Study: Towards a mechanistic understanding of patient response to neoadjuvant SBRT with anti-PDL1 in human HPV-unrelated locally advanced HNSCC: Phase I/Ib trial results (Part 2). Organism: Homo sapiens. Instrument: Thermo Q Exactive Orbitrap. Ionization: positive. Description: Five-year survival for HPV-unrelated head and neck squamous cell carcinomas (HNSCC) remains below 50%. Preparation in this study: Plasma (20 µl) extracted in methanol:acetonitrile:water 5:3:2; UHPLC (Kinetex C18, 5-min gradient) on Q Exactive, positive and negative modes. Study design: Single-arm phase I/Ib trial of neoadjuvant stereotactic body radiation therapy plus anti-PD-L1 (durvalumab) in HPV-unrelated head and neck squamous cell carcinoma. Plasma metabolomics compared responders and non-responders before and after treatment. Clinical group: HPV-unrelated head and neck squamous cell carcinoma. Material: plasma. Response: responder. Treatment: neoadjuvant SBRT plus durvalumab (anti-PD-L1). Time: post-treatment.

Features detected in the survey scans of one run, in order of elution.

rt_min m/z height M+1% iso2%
1.10 531.922 2.5e4 - -
1.10 119.014 2.1e4 - -
1.10 115.954 2.0e4 - -
1.11 82.537 1.4e5 - -
1.11 218.138 9.8e4 - -
1.11 97.991 5.4e4 - -
1.11 124.956 4.1e4 - -
1.11 142.987 3.3e4 - -
1.11 331.915 3.0e4 - -
1.11 219.976 2.7e4 - -
1.11 101.096 2.6e4 - -
1.11 94.065 2.5e4 - -
1.11 142.984 2.4e4 - -
1.11 486.864 4.2e4 - -
1.11 127.075 3.8e4 - -
1.11 168.999 3.8e4 - -
1.11 159.083 2.0e4 - -
1.12 79.042 4.2e5 - -
1.12 99.014 5.3e4 - -
1.12 222.081 5.1e4 - -
1.12 126.091 2.4e4 - -
1.12 123.080 1.9e4 - -
1.13 232.980 3.7e4 - -
1.13 125.964 3.3e4 - -
1.13 88.023 2.3e4 - -
1.13 96.961 2.0e4 - -
1.13 112.520 5.8e4 - -
1.13 112.076 2.3e4 - -
1.14 97.040 2.3e4 - -
1.14 157.122 1.9e4 - -
1.14 324.216 1.3e5 - -
1.14 381.985 6.2e4 - -
1.14 347.012 4.1e4 - -
1.14 204.026 2.6e4 - -
1.14 234.170 1.9e4 - -
1.14 125.038 1.9e4 - -
1.15 130.008 2.4e5 - -
1.15 123.040 1.3e5 - -
1.15 145.134 8.6e4 - -
1.15 162.149 8.0e4 - -
1.15 127.123 6.0e4 - -
1.15 109.022 5.5e4 - -
1.15 156.981 2.9e4 - -
1.15 161.128 2.1e4 - -
1.15 136.062 2.0e4 - -
1.15 324.946 1.9e4 - -
1.16 158.003 4.1e5 - -
1.16 129.102 5.1e4 - -
1.16 226.073 4.1e4 - -
1.16 114.016 3.6e4 - -
1.16 116.053 3.1e4 - -
1.16 164.067 3.0e4 - -
1.16 133.097 2.8e4 - -
1.16 183.029 2.4e4 - -
1.16 354.041 2.2e4 - -
1.16 194.049 1.9e4 - -
1.16 254.067 3.0e4 - -
1.17 100.510 3.3e5 - -
1.17 225.075 2.6e4 - -
1.18 266.123 1.2e5 - -
1.18 117.091 2.7e4 - -
1.18 99.014 5.8e4 - -
1.18 101.011 2.1e4 - -
1.18 78.999 2.1e4 - -
1.19 223.080 4.8e4 - -
1.19 367.991 2.8e4 - -
1.19 196.993 2.5e4 - -
1.19 96.515 2.1e4 - -
1.19 383.983 2.1e4 - -
1.19 252.071 3.9e5 - -
1.19 100.076 3.5e5 - -
1.19 125.986 1.7e5 - -
1.19 201.008 1.4e5 - -
1.19 176.953 1.2e5 - -
1.19 102.013 9.5e4 - -
1.19 242.034 6.8e4 - -
1.19 244.154 5.0e4 - -
1.19 131.930 4.3e4 - -
1.19 160.076 4.0e4 - -
1.19 128.019 3.4e4 - -
1.19 176.128 3.3e4 - -
1.19 167.047 3.3e4 - -
1.19 116.524 2.8e4 - -
1.19 200.018 2.2e4 - -
1.19 211.136 2.1e4 - -
1.19 227.039 2.0e4 - -
1.19 201.024 1.9e4 - -
1.19 135.117 1.9e4 - -
1.20 170.961 2.2e4 - -
1.21 122.547 8.5e4 - -
1.21 131.534 2.3e5 - -
1.21 199.029 9.6e4 - -
1.21 132.531 8.1e4 - -
1.21 251.074 3.9e4 - -
1.21 163.965 3.1e4 - -
1.22 250.075 4.7e4 - -
1.22 144.043 3.5e4 - -
1.22 184.026 2.9e4 - -
1.22 85.028 2.2e4 - -
1.22 181.122 2.1e4 - -
